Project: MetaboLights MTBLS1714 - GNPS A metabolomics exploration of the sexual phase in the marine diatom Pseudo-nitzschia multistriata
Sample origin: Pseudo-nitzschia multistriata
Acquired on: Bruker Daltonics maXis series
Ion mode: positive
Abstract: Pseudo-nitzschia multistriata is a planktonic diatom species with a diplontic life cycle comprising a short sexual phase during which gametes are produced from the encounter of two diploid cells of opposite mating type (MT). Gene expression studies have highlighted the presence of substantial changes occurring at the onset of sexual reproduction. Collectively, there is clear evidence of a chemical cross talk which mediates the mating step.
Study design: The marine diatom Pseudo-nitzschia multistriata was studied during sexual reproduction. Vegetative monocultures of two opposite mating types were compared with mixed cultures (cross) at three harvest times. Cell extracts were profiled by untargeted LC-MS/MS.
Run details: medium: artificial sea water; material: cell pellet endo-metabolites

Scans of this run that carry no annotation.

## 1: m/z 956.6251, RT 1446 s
- 429.206 7
- 430.214 8
- 443.220 6
- 444.229 14
- 445.201 8
- 445.235 8
- 457.238 18
- 458.243 12
- 459.217 12
- 459.250 8
- 460.224 21
- 461.230 14
- 472.222 9
- 485.232 22
- 486.203 9
- 486.235 10
- 487.211 15
- 487.246 9
- 488.216 9
- 488.248 6
- 500.219 8
- 503.242 15
- 504.246 7
- 505.222 7
- 515.242 17
- 516.246 8
- 531.237 11
- 559.232 7
- 560.239 11
- 591.259 58
- 592.262 21
- 678.327 31
- 679.330 14
- 869.556 19
- 870.558 11
- 956.624 100

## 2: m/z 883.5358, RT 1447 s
- 226.951 7
- 417.207 4
- 418.212 3
- 419.220 3
- 431.186 13
- 431.221 3
- 432.191 9
- 432.230 4
- 433.199 4
- 433.238 18
- 434.242 9
- 445.201 20
- 445.238 3
- 446.208 12
- 447.214 13
- 448.221 5
- 459.217 25
- 460.224 43
- 461.232 37
- 462.235 8
- 473.232 7
- 474.238 4
- 476.220 4
- 477.228 4
- 491.242 3
- 505.223 18
- 505.258 3
- 506.227 4
- 519.240 5
- 533.254 40
- 534.257 15
- 592.267 10
- 593.274 49
- 594.278 18
- 867.541 5
- 883.535 100

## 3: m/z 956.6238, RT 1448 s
- 429.206 6
- 430.214 8
- 431.221 6
- 444.229 13
- 445.201 8
- 445.235 6
- 457.237 17
- 458.243 11
- 459.217 11
- 459.251 8
- 460.224 21
- 461.229 13
- 472.219 7
- 485.232 22
- 486.204 8
- 486.236 10
- 487.211 15
- 487.245 8
- 488.216 7
- 488.245 6
- 500.219 8
- 503.242 14
- 504.247 6
- 505.222 7
- 515.243 13
- 516.245 6
- 531.236 12
- 559.232 9
- 560.239 11
- 591.258 65
- 592.262 25
- 678.327 32
- 679.329 14
- 869.554 19
- 870.558 13
- 956.623 100

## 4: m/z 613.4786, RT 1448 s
- 611.534 12
- 613.478 100

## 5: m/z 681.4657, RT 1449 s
- 90.977 8
- 595.375 10
- 613.480 100
- 614.483 42
- 615.486 8
- 621.426 3
- 636.451 23
- 637.454 9

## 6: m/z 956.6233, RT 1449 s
- 429.206 7
- 430.213 8
- 431.222 6
- 444.229 11
- 445.201 7
- 445.234 6
- 457.237 17
- 458.242 11
- 459.217 12
- 459.251 8
- 460.224 20
- 461.229 12
- 471.215 6
- 472.222 7
- 485.232 19
- 486.204 10
- 486.236 10
- 487.210 15
- 487.246 10
- 488.216 7
- 488.245 6
- 500.219 7
- 503.242 12
- 505.222 6
- 515.242 14
- 516.246 7
- 531.236 12
- 559.232 10
- 560.240 14
- 591.259 64
- 592.262 26
- 678.327 32
- 679.330 16
- 869.554 18
- 870.558 13
- 956.623 100

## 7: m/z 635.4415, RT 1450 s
- 228.111 2
- 243.136 4
- 359.219 3
- 360.225 1
- 377.282 1
- 430.284 5
- 431.286 1
- 563.347 1
- 577.365 1
- 579.380 8
- 580.383 3
- 605.395 12
- 606.399 5
- 607.404 1
- 620.417 2
- 633.454 1
- 635.442 100

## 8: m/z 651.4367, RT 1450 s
- 523.281 2
- 537.296 1
- 649.449 1
- 651.437 100

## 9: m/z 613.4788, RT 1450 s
- 105.070 2
- 136.053 5
- 301.214 3
- 335.258 3
- 611.536 9
- 613.480 100

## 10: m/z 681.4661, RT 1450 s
- 90.976 6
- 595.374 11
- 596.378 3
- 613.479 100
- 614.482 34
- 615.485 8
- 621.425 3
- 636.450 26
- 637.452 10

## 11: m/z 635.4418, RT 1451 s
- 228.112 2
- 228.148 1
- 243.135 5
- 244.139 1
- 359.219 3
- 377.284 1
- 430.283 4
- 431.287 2
- 563.347 1
- 575.348 1
- 577.363 1
- 578.368 1
- 579.379 9
- 580.382 3
- 581.387 1
- 605.395 12
- 606.398 6
- 607.401 1
- 620.419 1
- 621.423 1
- 635.441 100

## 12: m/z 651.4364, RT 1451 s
- 523.281 2
- 524.282 1
- 537.296 1
- 538.302 1
- 649.447 1
- 651.437 100

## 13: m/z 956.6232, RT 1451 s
- 429.207 9
- 430.215 11
- 431.221 8
- 444.230 14
- 445.201 10
- 445.235 8
- 446.206 7
- 457.238 20
- 458.244 15
- 459.216 14
- 459.251 8
- 460.224 24
- 461.231 18
- 472.223 9
- 473.231 9
- 485.232 25
- 486.204 12
- 486.236 12
- 487.211 19
- 487.246 11
- 488.216 11
- 500.220 9
- 503.242 17
- 505.223 9
- 515.243 17
- 516.247 10
- 531.237 15
- 559.233 12
- 560.240 13
- 591.260 70
- 592.263 28
- 678.328 31
- 679.330 15
- 869.556 20
- 870.559 12
- 956.624 100

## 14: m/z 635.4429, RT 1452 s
- 228.112 2
- 228.149 1
- 243.136 5
- 244.139 1
- 359.219 1
- 377.284 1
- 430.284 6
- 431.287 2
- 547.317 1
- 549.332 1
- 563.348 1
- 564.352 1
- 575.348 1
- 577.363 1
- 578.368 1
- 579.380 10
- 580.383 4
- 581.386 1
- 605.395 14
- 606.399 6
- 607.402 1
- 620.418 1
- 621.420 1
- 635.442 100

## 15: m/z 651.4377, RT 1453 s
- 523.280 2
- 524.282 1
- 537.298 1
- 538.304 1
- 594.365 1
- 651.437 100

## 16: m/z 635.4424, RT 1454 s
- 228.112 2
- 228.148 2
- 243.136 5
- 244.139 1
- 359.219 1
- 377.284 1
- 401.245 1
- 430.285 8
- 431.287 2
- 547.317 1
- 549.333 1
- 563.348 1
- 575.348 1
- 577.363 1
- 578.370 1
- 579.380 13
- 580.384 5
- 581.387 1
- 605.396 13
- 606.399 6
- 607.402 1
- 620.420 1
- 635.443 100

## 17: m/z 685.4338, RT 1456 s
- 685.434 100

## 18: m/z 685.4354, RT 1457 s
- 685.434 100
- 685.798 1

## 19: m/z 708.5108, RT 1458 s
- 147.117 4
- 251.047 21
- 327.078 100
- 328.081 15
- 329.085 3
- 383.140 16
- 384.144 4
- 439.203 5
- 495.266 11
- 496.269 4
- 551.328 27
- 552.330 13
- 607.390 71
- 608.394 30
- 609.395 7
- 663.453 69
- 664.455 30
- 665.460 6

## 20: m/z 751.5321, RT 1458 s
- 73.028 1
- 85.028 1
- 86.096 2
- 88.112 4
- 97.028 1
- 495.291 5
- 497.306 3
- 685.433 38
- 686.437 16
- 687.439 2
- 751.531 100

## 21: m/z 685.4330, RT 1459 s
- 685.434 100
- 685.795 1

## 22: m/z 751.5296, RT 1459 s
- 88.112 5
- 495.294 3
- 497.307 3
- 685.434 55
- 686.436 20
- 687.440 3
- 751.531 100

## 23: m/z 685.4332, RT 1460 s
- 685.433 100
- 685.795 1

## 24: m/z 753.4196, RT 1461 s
- 94.065 13
- 495.292 3
- 685.433 100
- 686.437 43
- 687.441 9
- 751.530 80

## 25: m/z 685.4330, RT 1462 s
- 685.435 100
- 685.795 1

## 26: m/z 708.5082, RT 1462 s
- 147.116 3
- 251.047 21
- 327.078 100
- 328.081 20
- 383.140 20
- 384.143 6
- 439.202 6
- 495.265 14
- 496.267 4
- 551.327 33
- 552.331 15
- 553.335 3
- 607.390 85
- 608.393 31
- 609.395 7
- 663.452 85
- 664.455 37
- 665.455 8

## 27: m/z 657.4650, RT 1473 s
- 90.977 15
- 589.478 100
- 590.482 36
- 591.486 6
- 655.561 6

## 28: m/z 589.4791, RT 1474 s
- 391.223 9
- 432.298 10
- 587.535 7
- 589.479 100

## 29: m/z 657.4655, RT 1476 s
- 90.977 13
- 589.479 100
- 590.482 41
- 591.483 9
- 655.560 6

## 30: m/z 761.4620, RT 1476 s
- 403.190 3
- 417.205 4
- 418.215 3
- 419.220 5
- 431.185 9
- 431.222 4
- 432.190 6
- 433.199 3
- 433.237 13
- 434.240 5
- 445.201 13
- 446.209 10
- 447.215 9
- 459.216 6
- 460.223 14
- 461.231 11
- 473.232 4
- 474.237 3
- 505.223 6
- 533.252 4
- 759.609 3
- 761.461 100
